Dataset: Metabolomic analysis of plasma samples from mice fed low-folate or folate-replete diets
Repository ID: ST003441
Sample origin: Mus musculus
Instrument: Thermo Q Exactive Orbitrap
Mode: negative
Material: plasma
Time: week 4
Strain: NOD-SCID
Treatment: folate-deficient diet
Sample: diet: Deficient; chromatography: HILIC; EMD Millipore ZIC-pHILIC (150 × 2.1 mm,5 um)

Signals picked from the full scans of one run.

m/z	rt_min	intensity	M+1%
261.047	9.23	3.8e4	-
101.072	9.23	2.5e4	-
280.237	9.23	2.2e4	-
126.056	9.23	2.2e4	-
238.109	9.25	1.5e5	-
535.157	9.25	1.0e5	-
403.104	9.25	9.6e4	-
108.013	9.25	9.6e4	-
322.114	9.25	9.1e4	-
235.032	9.25	8.5e4	-
203.057	9.25	4.6e4	-
329.097	9.25	4.0e4	-
137.987	9.25	3.5e4	-
269.103	9.25	3.2e4	-
117.056	9.25	3.1e4	-
303.020	9.25	3.0e4	-
170.046	9.25	2.6e4	-
74.994	9.25	2.4e4	-
356.151	9.27	2.2e5	-
146.059	9.27	2.2e5	-
181.029	9.27	1.6e5	-
173.046	9.27	1.4e5	-
125.036	9.27	1.2e5	-
227.065	9.27	1.2e5	-
288.076	9.27	8.3e4	-
187.073	9.27	4.5e4	-
373.104	9.27	3.0e4	-
351.070	9.27	2.9e4	-
373.051	9.27	2.6e4	-
200.042	9.27	2.5e4	-
105.019	9.27	2.4e4	-
155.083	9.27	2.4e4	-
109.041	9.29	1.7e5	-
79.957	9.29	1.2e5	-
357.078	9.29	1.0e5	-
329.088	9.29	7.2e4	-
95.976	9.29	5.7e4	-
203.021	9.29	4.0e4	-
331.125	9.29	3.9e4	-
329.079	9.29	3.2e4	-
199.062	9.29	3.1e4	-
243.030	9.29	2.9e4	-
386.183	9.29	2.8e4	-
335.084	9.29	2.4e4	-
145.057	9.31	2.0e5	-
145.057	9.31	1.6e5	-
239.141	9.31	1.2e5	-
334.106	9.31	9.6e4	-
378.995	9.31	9.4e4	-
481.165	9.31	8.7e4	-
529.059	9.31	8.5e4	-
175.062	9.31	7.1e4	-
286.061	9.31	5.2e4	-
168.016	9.31	4.7e4	-
277.145	9.31	4.6e4	-
185.046	9.31	3.8e4	-
459.170	9.31	3.7e4	-
279.164	9.31	3.2e4	-
872.604	9.31	3.0e4	-
145.098	9.31	3.0e4	-
351.060	9.31	2.6e4	-
451.082	9.31	2.4e4	-
528.063	9.31	2.4e4	-
172.143	9.31	2.3e4	-
82.030	9.31	2.2e4	-
309.110	9.33	1.2e5	-
508.005	9.33	4.0e4	-
188.105	9.33	3.8e4	-
396.167	9.33	3.5e4	-
276.064	9.33	3.5e4	-
504.950	9.33	3.2e4	-
871.595	9.33	3.2e4	-
894.591	9.33	2.7e4	-
198.078	9.33	2.0e4	-
141.003	9.33	2.0e4	-
207.037	9.34	1.7e5	-
382.049	9.34	1.1e5	-
460.111	9.34	1.1e5	-
183.018	9.34	8.5e4	-
202.073	9.34	7.7e4	-
503.147	9.34	6.2e4	-
273.008	9.34	6.1e4	-
124.015	9.34	5.5e4	-
254.104	9.34	3.5e4	-
284.268	9.34	3.4e4	-
438.116	9.34	3.3e4	-
460.026	9.34	2.8e4	-
185.042	9.34	2.7e4	-
291.132	9.34	2.1e4	-
140.011	9.34	1.8e4	-
304.071	9.36	2.0e5	-
299.098	9.36	7.6e4	-
308.033	9.36	7.3e4	-
191.057	9.36	6.9e4	-
201.020	9.36	4.9e4	-
218.011	9.36	4.6e4	-
88.004	9.36	2.9e4	-
308.024	9.36	2.3e4	-
426.973	9.36	2.2e4	-
633.179	9.36	2.0e4	-
214.833	9.38	1.7e5	-
259.013	9.38	7.5e4	-
398.005	9.38	4.2e4	-
607.107	9.38	4.1e4	-
330.015	9.38	3.7e4	-
354.034	9.38	2.8e4	-
123.998	9.38	2.7e4	-
282.253	9.38	2.1e4	-
124.012	9.40	1.8e5	-
124.011	9.40	1.6e5	-
439.056	9.40	1.2e5	-
124.044	9.40	8.6e4	-
486.023	9.40	3.9e4	-
242.962	9.40	3.6e4	-
586.053	9.40	3.0e4	-
487.179	9.40	3.0e4	-
241.145	9.40	2.5e4	-
408.045	9.40	2.4e4	-
314.041	9.42	1.4e5	-
286.978	9.42	1.1e5	-
482.093	9.42	7.1e4	-
461.038	9.42	3.0e4	-
207.103	9.42	2.4e4	-
236.174	9.42	2.1e4	-
401.947	9.44	1.2e5	21
418.001	9.44	1.1e5	-
114.936	9.44	1.0e5	-
419.958	9.44	8.2e4	-
564.999	9.44	4.2e4	-
521.034	9.44	4.1e4	-
543.017	9.44	3.8e4	-
337.092	9.44	3.2e4	-
251.018	9.44	2.6e4	-
266.088	9.44	2.6e4	-
154.051	9.44	1.9e4	-
113.036	9.46	1.3e5	-
125.005	9.46	9.8e4	-
479.924	9.46	4.5e4	-
311.110	9.46	4.3e4	-
111.020	9.46	3.9e4	-
842.561	9.46	3.3e4	-
396.007	9.46	2.5e4	-
341.110	9.48	1.3e5	16
298.972	9.48	8.6e4	-
310.997	9.48	7.1e4	-
206.011	9.48	5.9e4	-
229.972	9.48	3.5e4	-
400.950	9.48	3.3e4	-
166.023	9.48	3.0e4	-
135.971	9.48	2.9e4	-
216.088	9.48	2.5e4	-
172.001	9.48	2.4e4	-
127.015	9.48	2.4e4	-
125.061	9.48	2.1e4	-
181.998	9.48	2.0e4	-
164.000	9.50	1.9e5	-
299.970	9.50	9.2e4	-
313.052	9.50	8.6e4	-
329.125	9.50	7.2e4	-
305.012	9.50	6.9e4	-
357.940	9.50	5.7e4	-
435.917	9.50	4.0e4	-
319.955	9.50	3.7e4	-
848.604	9.50	3.6e4	-
300.025	9.50	2.9e4	-
285.939	9.50	2.8e4	-
150.002	9.50	2.7e4	-
194.119	9.50	1.9e4	-
278.043	9.52	1.9e5	-
453.928	9.52	1.7e5	24
243.018	9.52	5.6e4	-
376.969	9.52	4.2e4	-
267.073	9.52	4.0e4	-
301.060	9.52	3.7e4	-
218.807	9.52	3.2e4	-
247.983	9.52	3.0e4	-
241.978	9.52	2.8e4	-
115.004	9.54	6.5e4	-
153.029	9.54	5.3e4	-
114.902	9.54	4.1e4	-
170.834	9.54	3.8e4	-
207.990	9.54	2.7e4	-
153.093	9.54	2.6e4	-
168.949	9.54	2.3e4	-
866.561	9.54	2.0e4	-
341.937	9.54	2.0e4	-
193.021	9.54	2.0e4	-
269.965	9.56	8.7e4	-
405.919	9.56	4.5e4	-
216.810	9.56	4.0e4	-
214.811	9.56	2.6e4	-
353.044	9.56	2.5e4	-
335.937	9.56	2.5e4	-
94.993	9.56	2.5e4	-
531.905	9.56	2.4e4	-
200.174	9.56	2.2e4	-
203.093	9.56	1.9e4	-
288.909	9.58	8.5e4	-
220.808	9.58	4.5e4	-
483.896	9.58	3.8e4	-
